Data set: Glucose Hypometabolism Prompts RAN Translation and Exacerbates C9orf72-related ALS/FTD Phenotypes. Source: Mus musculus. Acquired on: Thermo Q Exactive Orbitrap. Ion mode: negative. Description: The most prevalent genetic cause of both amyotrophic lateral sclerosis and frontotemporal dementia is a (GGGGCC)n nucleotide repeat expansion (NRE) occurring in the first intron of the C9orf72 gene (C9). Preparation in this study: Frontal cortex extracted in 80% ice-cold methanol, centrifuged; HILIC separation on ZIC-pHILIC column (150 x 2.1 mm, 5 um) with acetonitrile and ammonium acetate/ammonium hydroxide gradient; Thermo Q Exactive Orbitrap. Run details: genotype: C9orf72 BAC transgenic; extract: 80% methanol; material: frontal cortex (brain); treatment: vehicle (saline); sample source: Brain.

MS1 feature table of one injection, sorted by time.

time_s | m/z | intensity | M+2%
422 | 571.131 | 3.5e4 | -
422 | 409.085 | 3.0e4 | -
422 | 467.085 | 2.7e4 | -
422 | 219.101 | 2.6e4 | -
422 | 353.967 | 2.4e4 | -
422 | 199.097 | 2.3e4 | -
422 | 863.172 | 2.2e4 | -
422 | 399.057 | 2.2e4 | -
422 | 125.047 | 2.2e4 | -
422 | 640.141 | 2.0e4 | -
423 | 322.077 | 2.7e5 | -
423 | 409.146 | 1.1e5 | -
423 | 133.050 | 9.9e4 | -
423 | 321.080 | 7.3e4 | -
423 | 543.139 | 6.2e4 | -
423 | 445.199 | 4.8e4 | -
423 | 202.026 | 4.5e4 | -
423 | 244.099 | 3.1e4 | -
423 | 633.122 | 3.0e4 | -
423 | 418.116 | 2.1e4 | -
424 | 181.050 | 1.2e5 | -
424 | 267.085 | 1.0e5 | -
424 | 130.091 | 5.8e4 | -
424 | 146.082 | 5.1e4 | -
424 | 508.165 | 4.3e4 | -
424 | 478.161 | 3.4e4 | -
424 | 137.060 | 3.2e4 | -
426 | 110.976 | 1.2e5 | -
426 | 365.050 | 6.2e4 | -
426 | 120.035 | 5.1e4 | -
426 | 300.106 | 4.2e4 | -
426 | 119.039 | 4.0e4 | -
426 | 184.061 | 3.4e4 | -
426 | 579.117 | 3.0e4 | -
426 | 134.025 | 2.8e4 | -
426 | 289.055 | 2.4e4 | -
427 | 122.025 | 1.5e5 | -
427 | 441.089 | 4.3e4 | -
427 | 221.024 | 3.5e4 | -
427 | 92.975 | 3.2e4 | -
427 | 303.002 | 2.5e4 | -
427 | 159.102 | 2.3e4 | -
427 | 467.035 | 2.2e4 | -
427 | 371.058 | 2.2e4 | -
428 | 639.139 | 7.5e4 | -
428 | 130.082 | 3.9e4 | -
428 | 212.090 | 3.1e4 | -
428 | 447.053 | 3.1e4 | -
428 | 132.091 | 2.5e4 | -
428 | 459.100 | 2.1e4 | -
429 | 431.079 | 1.2e5 | -
429 | 167.002 | 5.0e4 | -
429 | 130.092 | 4.4e4 | -
429 | 171.020 | 3.8e4 | -
429 | 130.083 | 2.8e4 | -
431 | 226.012 | 2.4e5 | 35
431 | 189.004 | 2.1e5 | -
431 | 253.031 | 1.3e5 | -
431 | 221.030 | 7.7e4 | -
431 | 413.057 | 6.7e4 | -
431 | 125.900 | 5.3e4 | -
431 | 201.088 | 5.0e4 | -
431 | 237.008 | 3.4e4 | -
431 | 272.883 | 3.4e4 | -
431 | 322.114 | 2.1e4 | -
432 | 188.056 | 4.0e4 | -
432 | 128.040 | 3.2e4 | -
432 | 334.026 | 2.2e4 | -
432 | 349.059 | 2.0e4 | -
433 | 147.066 | 4.2e4 | -
433 | 321.046 | 3.8e4 | -
433 | 336.057 | 3.3e4 | -
433 | 110.958 | 2.5e4 | -
434 | 122.025 | 1.4e5 | -
434 | 381.031 | 7.4e4 | -
434 | 161.009 | 6.1e4 | -
434 | 215.993 | 5.8e4 | -
434 | 728.152 | 4.7e4 | -
434 | 120.996 | 2.4e4 | -
434 | 303.036 | 2.0e4 | -
436 | 210.983 | 1.7e5 | -
436 | 352.088 | 1.2e5 | -
436 | 209.066 | 8.7e4 | -
436 | 334.078 | 8.1e4 | -
437 | 242.064 | 8.5e4 | -
437 | 209.989 | 3.7e4 | -
437 | 149.944 | 3.3e4 | -
437 | 351.104 | 2.3e4 | -
437 | 127.997 | 1.9e4 | -
438 | 149.045 | 1.8e5 | -
438 | 145.050 | 1.6e5 | -
438 | 364.052 | 1.3e5 | -
438 | 304.067 | 4.6e4 | -
438 | 196.061 | 2.2e4 | -
438 | 220.996 | 2.1e4 | -
440 | 181.072 | 7.9e4 | -
440 | 175.024 | 4.3e4 | -
440 | 251.041 | 4.0e4 | -
440 | 121.050 | 3.9e4 | -
440 | 128.030 | 2.9e4 | -
440 | 118.014 | 2.7e4 | -
440 | 272.038 | 2.1e4 | -
441 | 229.000 | 3.5e4 | -
441 | 172.025 | 2.6e4 | -
441 | 322.023 | 2.1e4 | -
442 | 347.025 | 3.1e5 | -
442 | 365.036 | 2.3e5 | -
442 | 85.029 | 1.8e5 | -
442 | 174.012 | 1.3e5 | -
442 | 148.007 | 8.3e4 | -
442 | 169.062 | 6.3e4 | -
444 | 383.046 | 1.7e5 | -
444 | 127.004 | 6.6e4 | -
444 | 83.014 | 6.1e4 | -
444 | 382.062 | 4.4e4 | -
444 | 195.906 | 3.5e4 | -
444 | 112.922 | 2.2e4 | -
444 | 187.072 | 2.2e4 | -
444 | 270.946 | 2.1e4 | -
444 | 189.040 | 2.0e4 | -
445 | 145.014 | 1.6e5 | -
445 | 340.034 | 1.2e5 | -
445 | 255.012 | 3.7e4 | -
445 | 292.031 | 2.5e4 | -
445 | 166.025 | 2.1e4 | -
446 | 250.057 | 6.1e4 | -
446 | 125.900 | 5.5e4 | -
446 | 141.011 | 3.1e4 | -
446 | 337.015 | 3.0e4 | -
446 | 216.087 | 2.1e4 | -
447 | 339.983 | 6.4e4 | -
447 | 100.012 | 2.9e4 | -
447 | 190.018 | 2.6e4 | -
447 | 167.017 | 2.6e4 | -
449 | 156.001 | 1.1e5 | -
449 | 130.014 | 4.5e4 | -
449 | 158.989 | 2.5e4 | -
449 | 272.944 | 2.3e4 | -
450 | 220.082 | 9.8e4 | -
450 | 82.954 | 8.1e4 | -
450 | 387.108 | 4.9e4 | -
450 | 84.951 | 3.0e4 | -
450 | 102.028 | 2.9e4 | -
450 | 256.970 | 2.4e4 | -
450 | 382.045 | 2.2e4 | -
451 | 302.099 | 1.7e5 | -
451 | 274.981 | 1.4e5 | -
451 | 256.059 | 7.7e4 | -
451 | 283.078 | 7.5e4 | -
451 | 285.085 | 7.1e4 | -
451 | 280.103 | 6.5e4 | -
451 | 276.978 | 4.2e4 | -
451 | 139.007 | 3.0e4 | -
453 | 163.061 | 9.7e4 | -
453 | 147.946 | 6.8e4 | -
453 | 369.133 | 5.3e4 | -
453 | 100.040 | 3.7e4 | -
453 | 134.865 | 2.3e4 | -
453 | 391.129 | 2.2e4 | -
453 | 324.081 | 2.2e4 | -
453 | 372.093 | 2.1e4 | -
453 | 278.055 | 2.0e4 | -
453 | 316.067 | 2.0e4 | -
454 | 373.077 | 2.5e5 | -
454 | 122.025 | 1.4e5 | -
454 | 355.067 | 1.0e5 | -
454 | 125.900 | 5.1e4 | -
454 | 199.038 | 3.8e4 | -
454 | 352.104 | 3.5e4 | -
454 | 258.074 | 2.8e4 | -
454 | 258.056 | 2.7e4 | -
454 | 206.013 | 2.3e4 | -
454 | 312.112 | 2.1e4 | -
454 | 179.045 | 2.0e4 | -
454 | 282.119 | 2.0e4 | -
455 | 340.070 | 2.2e5 | -
455 | 322.060 | 1.3e5 | -
455 | 222.098 | 1.2e5 | -
455 | 192.023 | 8.1e4 | -
455 | 319.076 | 4.9e4 | -
455 | 339.086 | 4.3e4 | -
455 | 119.030 | 3.8e4 | -
455 | 132.868 | 3.5e4 | -
455 | 119.039 | 3.3e4 | -
455 | 193.072 | 2.8e4 | -
455 | 384.050 | 2.6e4 | -
455 | 401.057 | 2.4e4 | -
455 | 312.050 | 2.3e4 | -
456 | 230.046 | 1.9e5 | -
456 | 196.028 | 1.3e5 | -
456 | 322.009 | 8.1e4 | -
456 | 256.019 | 4.7e4 | -
456 | 390.981 | 3.3e4 | -
456 | 165.040 | 2.9e4 | -
456 | 188.036 | 2.2e4 | -
456 | 355.016 | 1.9e4 | -
458 | 244.031 | 2.0e4 | -
458 | 103.957 | 1.9e4 | -
459 | 344.111 | 4.4e4 | -
460 | 122.025 | 1.4e5 | -
